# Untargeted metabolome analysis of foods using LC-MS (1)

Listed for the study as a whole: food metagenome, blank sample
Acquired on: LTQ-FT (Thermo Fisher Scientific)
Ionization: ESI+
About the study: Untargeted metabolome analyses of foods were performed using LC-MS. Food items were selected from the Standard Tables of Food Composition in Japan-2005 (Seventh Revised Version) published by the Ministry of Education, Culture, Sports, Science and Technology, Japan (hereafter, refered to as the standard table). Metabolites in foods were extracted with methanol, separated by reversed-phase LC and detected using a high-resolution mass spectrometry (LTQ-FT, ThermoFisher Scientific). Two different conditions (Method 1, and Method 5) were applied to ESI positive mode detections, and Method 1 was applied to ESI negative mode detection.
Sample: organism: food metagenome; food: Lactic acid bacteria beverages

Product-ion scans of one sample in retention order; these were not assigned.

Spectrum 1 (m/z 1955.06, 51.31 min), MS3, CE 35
1942.8459 | 100
1924.0671 | 70
1952.9138 | 5
1949.9939 | 4
1908.4026 | 4
1944.2383 | 4
1900.2214 | 4
1951.5134 | 4
1940.6587 | 4
1905.2449 | 3
1930.9954 | 3
1923.0242 | 2
1856.5315 | 2
1887.6597 | 2
1906.6636 | 2
1513.9553 | 2
1928.1824 | 2
1910.0056 | 2
1932.5837 | 2

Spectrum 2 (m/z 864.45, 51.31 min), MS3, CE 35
575.9879 | 100
331.8375 | 67
802.9238 | 23
409.3198 | 21
437.1259 | 13

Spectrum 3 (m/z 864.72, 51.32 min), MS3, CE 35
647.0871 | 100
437.3235 | 96
808.3013 | 91
409.2330 | 70
688.2728 | 70
551.3558 | 48
531.8928 | 46
339.2978 | 37
785.3820 | 34
631.4476 | 30
812.4001 | 30
775.2949 | 22
671.4280 | 10

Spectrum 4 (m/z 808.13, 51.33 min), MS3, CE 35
408.9858 | 100
752.0957 | 74
802.7374 | 40

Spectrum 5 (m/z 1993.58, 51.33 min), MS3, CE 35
1973.8579 | 100
1954.3108 | 24
1924.0315 | 18
1949.7659 | 16
1899.8413 | 16
1956.8076 | 13
1958.3853 | 13
1986.8860 | 11
1952.3835 | 11
1812.3696 | 11
1962.1655 | 9
1844.0520 | 8
1964.2761 | 8
1982.3167 | 8
1935.8423 | 7
1968.3940 | 6
1918.9514 | 6
1835.4324 | 6
1959.8308 | 6
1921.8210 | 6
1849.6316 | 6
1930.8440 | 6

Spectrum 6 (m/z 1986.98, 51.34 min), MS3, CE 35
1975.4124 | 100
1954.5823 | 29
1978.9436 | 22
1946.3225 | 17
1964.0808 | 14
1980.7102 | 13
1973.6125 | 12
1958.2793 | 10
1905.8674 | 9
1960.7156 | 9
1692.0784 | 8
1925.1033 | 8
1887.9236 | 7
1976.3601 | 6
1900.1960 | 6
1961.4832 | 6
1974.6396 | 5
1955.3040 | 5
1984.4875 | 4
1881.4260 | 4
1982.0845 | 4
1950.7449 | 3

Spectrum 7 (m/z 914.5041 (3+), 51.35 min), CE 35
1990.8944 | 100
1982.8607 | 56
1922.6443 | 55
1859.7963 | 49
1970.6576 | 48
1044.9678 | 42
653.4686 | 35
1057.6570 | 31
864.7419 | 30
1958.8665 | 28
1032.6462 | 25
1965.8969 | 23
1941.8939 | 18
970.5410 | 18
842.8943 | 18
1968.0203 | 17
1964.8083 | 15
1960.1552 | 14
1961.7504 | 13
1895.4247 | 12
1989.8705 | 12
1134.1763 | 10

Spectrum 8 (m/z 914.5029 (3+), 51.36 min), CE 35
1045.2926 | 100
1975.4207 | 74
1057.7070 | 65
842.8754 | 65
1032.6245 | 61
653.3624 | 56
1955.9760 | 45
1990.9745 | 39
1968.4918 | 34
970.4330 | 34
1983.3153 | 30
864.8542 | 28
1980.6267 | 26
1895.7980 | 21
1911.0818 | 20
1058.6506 | 18
1134.0769 | 18
1992.0950 | 17
1981.7816 | 17
1967.2657 | 17
1990.1962 | 17
635.4117 | 16

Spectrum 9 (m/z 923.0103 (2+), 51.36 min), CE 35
864.5806 | 100
807.8976 | 71
1404.7499 | 62
705.0090 | 36
1614.9271 | 35
803.3759 | 29
1103.6450 | 21
1295.7347 | 19
1615.9730 | 18
742.4628 | 16
855.7855 | 15
1042.7017 | 13
1065.6285 | 9
437.0786 | 9
873.5230 | 9
1238.7996 | 8
808.6653 | 8
1405.5450 | 8
793.8568 | 7
550.1931 | 7
1146.9592 | 7
850.3913 | 7

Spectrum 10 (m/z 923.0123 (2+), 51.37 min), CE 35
864.3456 | 100
1146.7335 | 92
1146.0200 | 86
856.1231 | 74
1614.8978 | 45
803.1024 | 43
807.7231 | 42
1404.9642 | 41
705.0216 | 36
1103.3413 | 34
1123.9625 | 30
1046.2756 | 26
833.8383 | 26
840.0190 | 23
770.2966 | 23
854.9075 | 23
1404.3436 | 21
1817.0465 | 20
1295.5482 | 19
1159.2610 | 18
1148.4480 | 17
857.6620 | 17

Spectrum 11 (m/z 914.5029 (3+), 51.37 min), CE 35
1045.2676 | 100
1057.5931 | 86
653.3697 | 81
1032.7002 | 55
842.9160 | 54
864.9684 | 53
1134.3777 | 40
843.5721 | 37
1058.6057 | 32
1994.9343 | 25
1971.5031 | 25
970.4338 | 23
1993.6848 | 20
1974.1649 | 19
1808.0037 | 17
1941.9362 | 17
1969.4755 | 17
475.2902 | 16
834.0246 | 15
654.3564 | 14
635.3442 | 14
1033.7527 | 13

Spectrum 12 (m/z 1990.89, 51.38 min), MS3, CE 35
1960.2964 | 100
1980.4500 | 75
1982.4385 | 52
1870.4934 | 23
1920.9905 | 18
1913.0476 | 13
1972.7537 | 13
1951.7456 | 11
1809.1631 | 11
1934.5156 | 10
1973.7947 | 9
1827.1882 | 9
1918.3157 | 9
1931.4500 | 9
1970.9446 | 8
1972.1145 | 6
1835.7463 | 5
1968.0759 | 5
1885.1719 | 4
1950.3274 | 4
1988.6995 | 4
1875.1946 | 4

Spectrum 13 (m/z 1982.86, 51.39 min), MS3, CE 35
1971.0779 | 100
1981.3567 | 89
1973.4241 | 88
1853.7415 | 68
1949.2249 | 53
1941.2666 | 46
1966.2754 | 40
1876.1624 | 39
1895.4167 | 36
1978.1365 | 32
1972.4141 | 18
1916.9255 | 12
1930.5364 | 12
1919.9941 | 12
1965.6045 | 10
1968.3279 | 9
1960.1050 | 9
1950.3381 | 9
1827.8582 | 9
1915.7793 | 8
1923.5427 | 7
1932.0000 | 7

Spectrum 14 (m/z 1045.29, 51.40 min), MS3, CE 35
1032.6921 | 100
1014.7754 | 54
972.0002 | 33
908.5900 | 8
970.6191 | 7
964.6782 | 5
358.1967 | 3

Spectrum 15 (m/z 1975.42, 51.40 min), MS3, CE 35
1972.8420 | 100
1781.1030 | 63
1953.8640 | 63
1934.0408 | 37
1961.2810 | 34
1912.6792 | 33
1937.4695 | 31
1916.9014 | 25
1959.1807 | 23
1844.6858 | 18
1930.1550 | 17
1957.8865 | 16
1938.7229 | 11
1887.6858 | 10
1971.6477 | 10
1967.0820 | 9
1962.8535 | 9
1960.2129 | 8
1878.5234 | 8
1852.7041 | 8
1944.1362 | 8
1956.0989 | 8

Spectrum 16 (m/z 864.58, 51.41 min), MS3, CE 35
324.2022 | 100
437.2858 | 95
850.5899 | 82
646.1584 | 78
784.6407 | 72
607.5444 | 66
744.5991 | 59
688.6895 | 50
565.3547 | 40
808.0269 | 37
606.9134 | 33
798.8572 | 23
550.3247 | 19
803.2090 | 12

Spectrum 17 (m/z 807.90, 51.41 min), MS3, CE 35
688.0234 | 100
550.4587 | 65
794.1824 | 57
784.5192 | 47
437.3083 | 38
396.5610 | 27
607.3221 | 21
589.7390 | 15
246.5259 | 13
408.8304 | 10

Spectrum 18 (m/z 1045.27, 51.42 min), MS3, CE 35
952.5017 | 100
521.1060 | 53
281.9120 | 50
1014.3320 | 46

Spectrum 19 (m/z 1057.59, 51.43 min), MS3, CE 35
583.3901 | 100
908.5974 | 73
809.9606 | 17
425.2180 | 15
550.5708 | 15
452.5505 | 11
811.5555 | 9
809.0284 | 9
880.6979 | 9
535.3396 | 8
475.4464 | 8
943.6292 | 7
696.3141 | 7
890.3834 | 7
560.2790 | 5
1040.9384 | 5
505.4262 | 4
911.5518 | 4
863.1283 | 3
585.5053 | 3
714.5293 | 3
408.1627 | 2

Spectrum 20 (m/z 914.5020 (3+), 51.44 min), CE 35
1057.6489 | 100
1045.0198 | 98
864.8241 | 90
842.9698 | 86
1973.0558 | 65
1032.8008 | 52
653.4169 | 51
1985.8658 | 43
1134.1217 | 40
1982.1342 | 38
970.4550 | 37
1953.8171 | 37
1998.4948 | 37
1997.3176 | 32
1974.8079 | 32
1894.8245 | 26
1995.7277 | 20
1943.6116 | 19
1925.4905 | 19
1988.5045 | 19
1614.8082 | 18
1296.6461 | 18

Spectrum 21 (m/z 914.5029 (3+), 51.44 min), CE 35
1045.2578 | 100
843.0337 | 88
653.4039 | 84
1057.6012 | 81
1032.5669 | 70
864.8734 | 55
1134.1689 | 38
1967.1166 | 37
1999.0250 | 32
970.7048 | 31
1988.2565 | 21
1948.2535 | 21
1058.6874 | 20
1995.0123 | 16
635.3743 | 14
1992.3873 | 14
1614.8401 | 14
475.3723 | 13
1684.9015 | 13
1991.5455 | 12
1928.0281 | 11
1156.6025 | 11

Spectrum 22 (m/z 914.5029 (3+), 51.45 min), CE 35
1991.4210 | 100
1981.2585 | 69
1996.4659 | 65
1998.4406 | 63
1963.7830 | 62
1765.8268 | 43
1984.6599 | 37
1972.8469 | 32
1966.0374 | 30
1999.6521 | 24
1934.6154 | 23
1877.6788 | 22
1944.2786 | 21
1882.9103 | 20
1960.2620 | 20
1972.1976 | 18
1956.2380 | 17
1939.0266 | 16
1952.9827 | 15
1980.2660 | 12
1994.6682 | 12
1879.4615 | 11

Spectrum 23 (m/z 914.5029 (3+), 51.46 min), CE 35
843.1738 | 100
864.9913 | 93
653.3741 | 90
1057.5852 | 87
1998.8778 | 72
1045.6127 | 66
1045.0115 | 55
1134.3037 | 53
1032.6265 | 48
970.7527 | 32
1058.6752 | 27
1033.6248 | 24
635.3611 | 19
1684.9485 | 13
834.2940 | 12
1614.9100 | 12
1296.9363 | 11
793.3926 | 11
858.9717 | 11
654.3742 | 10
1615.9296 | 10
960.5083 | 9

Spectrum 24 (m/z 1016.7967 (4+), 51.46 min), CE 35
1995.4318 | 100
1989.1038 | 88
1975.8699 | 67
1994.0217 | 64
1972.2037 | 47
1960.2059 | 40
1893.4968 | 39
1977.9049 | 39
1997.9802 | 26
1986.0310 | 22
1910.0948 | 20
1905.3314 | 19
1913.4172 | 18
1964.9608 | 17
1944.8842 | 16
1984.4896 | 14
1965.7820 | 13
1956.9337 | 12
1985.0936 | 12
1959.0621 | 12
1912.1414 | 11
1882.8051 | 10

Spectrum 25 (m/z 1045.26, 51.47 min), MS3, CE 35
1014.6978 | 100
908.1776 | 18
933.6104 | 16
1032.4934 | 11
292.2074 | 10
834.7482 | 9
557.8223 | 6

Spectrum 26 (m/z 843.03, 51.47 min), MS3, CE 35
786.5593 | 100
635.4393 | 83
566.5244 | 72
653.1935 | 61
820.7776 | 58
825.0532 | 58
638.5557 | 49
525.4105 | 41
296.2446 | 38
537.2552 | 37
742.8303 | 32
707.5099 | 31
816.5507 | 25
490.2672 | 24
534.8601 | 23
825.8347 | 22
532.4663 | 20
311.9626 | 20
794.5112 | 17
752.0821 | 17
435.1171 | 15
618.1415 | 14

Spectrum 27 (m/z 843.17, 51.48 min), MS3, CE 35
653.4499 | 100
825.6639 | 52
453.3168 | 48
639.5694 | 36
752.3217 | 36
522.1705 | 34
820.5772 | 31
635.4086 | 26
816.6146 | 20
812.3101 | 18
693.1904 | 17
638.6342 | 16
734.7604 | 16
566.3709 | 14
819.8891 | 14
807.1490 | 12
270.4247 | 11
636.2911 | 9
587.0726 | 8
777.5059 | 8
422.5828 | 8
753.2334 | 7

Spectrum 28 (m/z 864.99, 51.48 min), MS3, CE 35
843.0530 | 100
777.3594 | 28
653.2173 | 27
440.2175 | 17
791.4499 | 14
635.4408 | 12
743.9569 | 9
844.3672 | 7
496.7255 | 4

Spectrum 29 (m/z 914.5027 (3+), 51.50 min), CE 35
842.9985 | 100
1045.0244 | 95
1057.6191 | 83
1982.9069 | 77
1977.2634 | 67
653.3054 | 59
864.7071 | 55
1984.9218 | 54
1032.6377 | 51
1134.1494 | 28
1986.7605 | 24
1998.7239 | 20
970.5317 | 17
1614.6887 | 16
1989.7434 | 16
1997.6783 | 15
1684.9891 | 15
1913.7426 | 13
1296.7477 | 12
635.5302 | 12
1156.7031 | 12
1987.7844 | 10

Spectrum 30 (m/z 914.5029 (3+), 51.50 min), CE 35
1045.2726 | 100
653.4044 | 97
843.2374 | 92
1057.6116 | 85
864.8931 | 84
1032.6470 | 65
1134.2263 | 46
970.5659 | 32
1990.5897 | 25
1938.1671 | 23
1986.1716 | 22
1614.8541 | 17
1058.6138 | 17
834.2305 | 16
635.3536 | 16
933.5407 | 15
1924.3314 | 12
1865.0341 | 12
1156.4495 | 12
1989.5994 | 11
1987.8746 | 10
960.6590 | 10

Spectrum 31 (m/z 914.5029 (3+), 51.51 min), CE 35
1988.6342 | 100
1967.0433 | 83
1953.2631 | 82
1955.7966 | 68
864.7744 | 53
1974.9686 | 51
1964.6565 | 40
1981.1545 | 40
1973.1975 | 33
1983.4408 | 31
1901.1381 | 29
842.9747 | 28
1916.7253 | 27
1950.5812 | 26
1971.8993 | 25
1951.2892 | 24
1903.0160 | 24
1870.4377 | 24
1969.3314 | 22
1057.6927 | 21
1919.1755 | 20
1935.4679 | 20

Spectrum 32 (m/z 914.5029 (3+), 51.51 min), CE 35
843.1653 | 100
1920.4557 | 87
1057.5884 | 80
653.3443 | 72
865.0012 | 71
1045.6074 | 54
1997.8021 | 50
1032.6150 | 44
1044.9996 | 41
1937.7799 | 37
1985.2235 | 27
1058.6174 | 27
971.2063 | 20
1134.5582 | 19
1033.6395 | 19
970.4191 | 18
635.4240 | 17
1974.9594 | 13
1133.8983 | 13
1297.1849 | 11
1614.9491 | 10
1954.2252 | 9

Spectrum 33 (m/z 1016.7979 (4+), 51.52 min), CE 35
1999.8000 | 100
1960.8009 | 77
1897.8269 | 67
1979.7460 | 45
1972.7645 | 31
1915.2747 | 29
1994.7552 | 28
1992.0272 | 24
1997.5970 | 23
1985.6882 | 21
1949.4109 | 21
1982.8156 | 17
1930.9138 | 16
1971.6339 | 15
1996.3971 | 15
1975.0594 | 12
1864.8134 | 11
1993.2322 | 11
1986.8976 | 11
1968.3224 | 9
1910.0985 | 8
960.3206 | 8

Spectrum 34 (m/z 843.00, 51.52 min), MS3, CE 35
653.4056 | 100
453.1608 | 93
816.6094 | 54
638.4850 | 37
606.7712 | 29
308.1542 | 26
735.6558 | 23
752.5067 | 19
778.0781 | 16
706.4719 | 12
566.3758 | 7
786.4183 | 6
625.4836 | 6

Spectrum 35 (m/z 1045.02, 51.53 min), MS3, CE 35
657.6611 | 100

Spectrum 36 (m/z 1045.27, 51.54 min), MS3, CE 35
1014.8142 | 100
1032.4514 | 93
970.4170 | 45
603.3723 | 41
536.0823 | 25
798.7692 | 5

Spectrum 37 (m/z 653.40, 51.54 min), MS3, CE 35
635.4286 | 100
636.4695 | 32
453.4655 | 7
619.5242 | 7
618.3657 | 6
522.2256 | 4
601.4861 | 3
540.2876 | 2

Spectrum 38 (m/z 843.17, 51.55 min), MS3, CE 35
653.4210 | 100
635.3238 | 35
453.4050 | 29
777.3726 | 28
566.1586 | 16
608.5485 | 16
824.7677 | 16
752.6797 | 16
825.4754 | 14
519.4155 | 11
820.3176 | 10
717.5727 | 8
636.4424 | 8
734.8165 | 8
620.0963 | 5
340.1857 | 5
816.6440 | 5
436.3303 | 3

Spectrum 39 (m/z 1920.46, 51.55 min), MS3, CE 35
1890.1545 | 100
1917.8645 | 39
1865.4360 | 38
1887.9663 | 24
1875.1331 | 24
1911.2837 | 19
1914.0642 | 18
1860.9390 | 17
1902.5046 | 16
1867.4133 | 14
1879.4985 | 14
1904.1689 | 12
1801.9849 | 10
1870.9812 | 10
1913.2380 | 8
1900.8972 | 8
1814.5981 | 7
1857.0664 | 6
1824.9617 | 6
1890.8020 | 5
1910.0684 | 5
1915.0486 | 5

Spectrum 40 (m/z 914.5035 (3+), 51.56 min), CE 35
1963.2312 | 100
1862.8947 | 61
1987.4469 | 36
1992.2462 | 33
1983.3058 | 31
1965.2137 | 18
1994.0563 | 17
1967.4337 | 16
1993.2507 | 15
1984.3474 | 14
1981.4689 | 14
1989.8092 | 13
1964.1160 | 13
1971.4235 | 13
1942.9846 | 12
865.1275 | 11
1890.3966 | 11
1977.0496 | 11
1977.9119 | 11
1941.1805 | 10
1974.0643 | 10
1975.2841 | 10

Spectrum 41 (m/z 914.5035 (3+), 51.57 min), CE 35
843.2750 | 100
865.2643 | 81
1045.3508 | 72
653.4456 | 64
1057.5814 | 62
1058.5817 | 60
1046.0530 | 51
844.0731 | 49
1975.8660 | 43
1032.6747 | 40
1994.7955 | 37
1033.6663 | 36
1991.1205 | 33
1135.1724 | 26
654.4531 | 25
1928.2858 | 23
1980.4122 | 22
1134.3293 | 22
834.6041 | 21
970.8254 | 21
1933.8248 | 18
1868.6942 | 17

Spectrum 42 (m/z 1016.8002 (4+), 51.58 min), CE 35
1944.7360 | 100
1997.4584 | 35
1978.8562 | 14
1995.8873 | 13
1984.2394 | 11
1957.0558 | 9
1957.7057 | 8
1950.5226 | 6
1969.5559 | 5
1940.1281 | 4
1972.5149 | 4
1988.4095 | 4
1968.7057 | 3
1925.0944 | 3
1943.5092 | 3
1985.0665 | 3
1935.3566 | 3
1914.1700 | 3
1930.0414 | 2
1942.0685 | 2
988.6665 | 2
1735.0289 | 2

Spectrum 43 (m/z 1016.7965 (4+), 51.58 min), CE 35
1999.9476 | 100
1986.3298 | 60
1992.7689 | 31
1943.3669 | 27
1975.8737 | 22
1969.5096 | 21
1988.1112 | 18
1965.2450 | 14
1998.8279 | 12
1919.6859 | 11
1846.4114 | 10
1973.5504 | 9
1991.1854 | 8
1906.5472 | 8
1935.5536 | 7
1956.6361 | 7
1895.1521 | 6
1860.2327 | 6
1866.4828 | 6
1961.9509 | 6
1941.3412 | 6
1948.5344 | 5

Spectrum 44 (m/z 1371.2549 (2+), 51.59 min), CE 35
1967.5577 | 100
1971.5778 | 99
1965.7400 | 98
1984.8776 | 76
1946.5948 | 60
1997.3459 | 54
1968.5470 | 46
1684.7491 | 43
1944.3170 | 35
1996.7136 | 28
1057.6273 | 23
1975.8334 | 22
1904.1550 | 20
1922.3361 | 17
1976.9489 | 17
1987.4095 | 15
1999.7233 | 14
1993.5778 | 13
1676.4496 | 12
1585.7386 | 12
1934.5032 | 11
1893.9661 | 11

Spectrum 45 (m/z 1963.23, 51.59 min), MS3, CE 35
1885.6414 | 100
1958.8210 | 99
1953.9810 | 92
1952.8909 | 91
1925.5557 | 51
1894.9001 | 51
1886.8604 | 44
1901.7747 | 43
1741.5352 | 36
1954.9250 | 29
1899.5464 | 28
1844.3862 | 26
1906.9048 | 23
1948.1470 | 22
1880.9871 | 19
1920.5242 | 19
1810.2971 | 19
1958.1072 | 18
1945.8081 | 18
1904.7908 | 17
1941.2214 | 16
1752.8765 | 16

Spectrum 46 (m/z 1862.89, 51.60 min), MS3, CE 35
1807.3024 | 100
1595.3524 | 34
1721.9464 | 27
1850.7008 | 26
1620.6798 | 23
1792.9596 | 22
1840.0201 | 18
1772.8441 | 16
1784.9000 | 14
1453.9792 | 13
1806.4442 | 13
1751.5021 | 13
1690.5066 | 12
1858.5293 | 11
1727.4388 | 11
1838.9553 | 11
1665.4282 | 10
1557.9376 | 10
1740.4174 | 9
1635.9423 | 8
1802.9653 | 8
1808.6525 | 7

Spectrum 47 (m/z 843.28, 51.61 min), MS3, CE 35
653.6622 | 100
790.6187 | 95
833.8272 | 79
454.4032 | 68
811.6116 | 67
752.2648 | 59
451.9807 | 57
777.3640 | 55
806.3762 | 36
825.7283 | 24
816.8731 | 24
355.8404 | 18
745.2875 | 15

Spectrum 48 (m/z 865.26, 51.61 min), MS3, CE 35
577.3927 | 100
653.1768 | 88

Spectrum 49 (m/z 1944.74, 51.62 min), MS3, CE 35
1893.0054 | 100
1929.4790 | 27
1907.8108 | 27
1925.7034 | 25
1941.3083 | 23
1915.7922 | 22
1904.7258 | 22
1911.3254 | 18
1933.3818 | 15
1889.3835 | 14
1920.5479 | 10
1819.1396 | 9
1710.1367 | 9
1914.2424 | 9
1891.8286 | 8
1860.9995 | 8
1828.4858 | 7
1879.6069 | 7
1942.5291 | 7
1919.5845 | 7
1724.3936 | 6
1858.5151 | 6

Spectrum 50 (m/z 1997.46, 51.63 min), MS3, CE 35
1985.0444 | 100
1970.7607 | 66
1989.3513 | 43
1994.0271 | 42
1979.9426 | 37
1963.7017 | 34
1966.8479 | 31
1983.4709 | 29
1956.8110 | 22
1974.2769 | 21
1936.9668 | 19
1945.2239 | 19
1965.8606 | 19
1950.0847 | 18
1909.6040 | 18
1891.7617 | 17
1880.5725 | 16
1869.7097 | 16
1738.7659 | 16
1985.9568 | 15
1829.6094 | 14
1907.8103 | 14

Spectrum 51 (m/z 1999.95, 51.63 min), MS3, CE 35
1990.0168 | 100
1995.7476 | 68
1933.2607 | 41
1945.1179 | 36
1929.4993 | 33
1993.8181 | 32
1996.6060 | 29
1961.4065 | 22
1962.0295 | 20
1974.5178 | 19
1969.3108 | 19
1941.9417 | 16
1917.8657 | 16
1975.4558 | 16
1976.2156 | 14
1934.8430 | 9
1874.3918 | 9
1923.3237 | 8
1983.1580 | 8
1867.7637 | 8
1897.3772 | 8
1913.5608 | 8

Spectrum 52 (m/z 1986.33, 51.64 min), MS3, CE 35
1980.6497 | 100
1977.9370 | 66
1867.6746 | 46
1945.2207 | 46
1936.2029 | 45
1979.7151 | 44
1961.8254 | 44
1953.7808 | 43
1948.4714 | 38
1877.4783 | 36
1974.2295 | 36
1968.5862 | 36
1901.0042 | 33
1974.9558 | 31
1984.5999 | 29
1952.8875 | 29
1981.4253 | 27
1857.8687 | 25
1982.6938 | 23
1966.1238 | 23
1930.4800 | 22
1932.6890 | 17

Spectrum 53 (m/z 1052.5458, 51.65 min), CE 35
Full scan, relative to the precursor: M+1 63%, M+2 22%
735.3868 | 100
887.5353 | 57
806.4012 | 29
491.2830 | 18
788.4917 | 11
570.3907 | 11
1034.4005 | 5
562.3508 | 4
471.2647 | 4
859.6436 | 3
869.6088 | 3
326.1937 | 3
643.4040 | 3
641.3684 | 2
638.3409 | 2

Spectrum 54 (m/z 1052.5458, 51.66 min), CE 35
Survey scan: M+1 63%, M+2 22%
736.4170 | 100
735.4260 | 93
888.5490 | 61
887.4504 | 42
807.4952 | 35
806.3480 | 23
491.2631 | 23
570.3776 | 13
789.4625 | 12
492.4089 | 12
788.4631 | 10
1035.6052 | 7
562.2596 | 6
571.3395 | 6
1034.5502 | 5
563.2433 | 5
326.2068 | 4
471.1832 | 4
542.3985 | 3
641.4860 | 3
870.5298 | 2
642.4945 | 2

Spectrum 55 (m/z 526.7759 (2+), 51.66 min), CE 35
887.4612 | 100
562.3748 | 69
491.3184 | 55
735.5231 | 40
444.1440 | 24
788.5364 | 23
318.2084 | 9
166.0804 | 6
247.0596 | 6
265.1597 | 5
888.3865 | 4
806.4220 | 4
534.3785 | 3
659.5606 | 3
638.4593 | 3
219.1759 | 2
935.5944 | 2

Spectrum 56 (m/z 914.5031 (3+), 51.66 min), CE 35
1968.4231 | 100
1971.5109 | 94
1931.6272 | 93
843.4595 | 74
653.4150 | 69
865.4305 | 60
1998.2775 | 59
1046.1788 | 55
1980.3263 | 51
1972.9008 | 51
1058.6538 | 46
1045.4091 | 41
1989.7150 | 39
1135.0698 | 38
1057.6575 | 35
1975.9933 | 34
654.5007 | 34
1033.6572 | 27
1925.0646 | 26
1032.6257 | 26
1999.3152 | 23
970.8318 | 19

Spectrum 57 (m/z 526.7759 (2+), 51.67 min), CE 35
887.4473 | 100
562.2793 | 68
491.3079 | 61
735.4501 | 37
888.4268 | 35
444.3530 | 26
563.3328 | 23
788.3756 | 22
318.1171 | 15
492.2886 | 12
166.0423 | 12
789.3305 | 10
246.9474 | 8
736.5784 | 7
517.7025 | 4
806.5532 | 4
265.1375 | 3
534.2437 | 3
889.4026 | 3
935.4150 | 3
430.3496 | 2

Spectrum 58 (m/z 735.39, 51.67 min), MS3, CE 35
491.3397 | 100
570.3942 | 83
326.1823 | 43
425.2811 | 15
471.3309 | 15
542.3658 | 15
717.4037 | 9
452.9333 | 7
226.9531 | 5
524.2958 | 4
689.3373 | 3
638.4730 | 3

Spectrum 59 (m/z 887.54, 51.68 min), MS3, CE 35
869.5131 | 100
859.4639 | 93
643.4716 | 58
788.2749 | 36
717.5274 | 25
425.3503 | 24
570.2728 | 24
542.5134 | 22
842.4836 | 22
544.1519 | 18
841.7392 | 14
384.3546 | 13
625.4952 | 12
453.1956 | 12
699.3149 | 12
816.2275 | 11
552.0743 | 10
562.3315 | 10
770.2887 | 9
851.6188 | 9
526.5237 | 9
689.4210 | 9

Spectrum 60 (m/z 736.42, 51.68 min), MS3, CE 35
571.3333 | 100
492.2949 | 89
491.1996 | 55
570.4031 | 41
326.1816 | 27
543.3848 | 23
226.9962 | 19
327.2249 | 16
426.2585 | 15
472.2258 | 13
471.3380 | 10
553.1571 | 8
454.3525 | 6
638.5580 | 6
228.1139 | 5
639.3320 | 5
453.1916 | 4
425.5798 | 4
245.2498 | 4
700.8302 | 3
400.3679 | 3
266.1790 | 3
